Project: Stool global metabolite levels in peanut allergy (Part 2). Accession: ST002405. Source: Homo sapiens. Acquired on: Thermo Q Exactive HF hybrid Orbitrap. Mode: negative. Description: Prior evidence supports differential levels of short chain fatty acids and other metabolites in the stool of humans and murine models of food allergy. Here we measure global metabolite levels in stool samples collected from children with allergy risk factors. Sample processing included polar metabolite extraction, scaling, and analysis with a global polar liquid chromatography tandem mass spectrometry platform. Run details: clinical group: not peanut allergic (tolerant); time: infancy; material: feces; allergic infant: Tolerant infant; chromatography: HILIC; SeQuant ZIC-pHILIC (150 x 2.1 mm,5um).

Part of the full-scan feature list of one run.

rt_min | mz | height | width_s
6.39 | 144.029 | 1.3e6 | 20
6.39 | 258.146 | 3.7e5 | 57
6.42 | 73.028 | 1.3e8 | 22
6.42 | 174.055 | 8.5e6 | 17
6.45 | 230.103 | 1.0e6 | 22
6.45 | 129.018 | 3.7e5 | 19
6.50 | 283.119 | 6.5e5 | 25
6.53 | 174.077 | 3.1e6 | 20
6.53 | 73.017 | 9.5e5 | 13
6.53 | 188.056 | 4.5e5 | 24
6.53 | 385.129 | 4.4e5 | 13
6.55 | 207.088 | 1.6e6 | 19
6.55 | 633.295 | 9.4e5 | 34
6.61 | 130.050 | 3.0e6 | 20
6.61 | 181.094 | 8.2e5 | 11
6.64 | 300.352 | 7.5e5 | 9
6.66 | 181.050 | 9.4e7 | 20
6.66 | 166.017 | 3.0e7 | 20
6.66 | 133.050 | 4.8e6 | 31
6.66 | 392.113 | 7.5e5 | 18
6.66 | 876.343 | 4.4e5 | 57
6.68 | 407.146 | 4.6e5 | 18
6.71 | 164.057 | 4.8e5 | 17
6.71 | 163.040 | 3.6e5 | 18
6.73 | 187.108 | 1.1e6 | 22
6.73 | 181.006 | 9.0e5 | 10
6.76 | 875.339 | 1.0e6 | 58
6.78 | 144.066 | 1.5e6 | 22
6.81 | 326.136 | 2.4e6 | 27
6.90 | 103.039 | 2.5e6 | 23
6.90 | 84.008 | 4.4e5 | 66
6.93 | 225.124 | 7.0e5 | 36
6.95 | 194.996 | 6.3e5 | 14
7.05 | 164.071 | 7.8e6 | 19
7.07 | 174.098 | 6.0e5 | 17
7.12 | 160.061 | 2.8e6 | 26
7.14 | 135.030 | 4.7e6 | 18
7.14 | 188.092 | 7.3e5 | 30
7.22 | 174.040 | 1.2e6 | 21
7.24 | 89.023 | 3.9e6 | 50
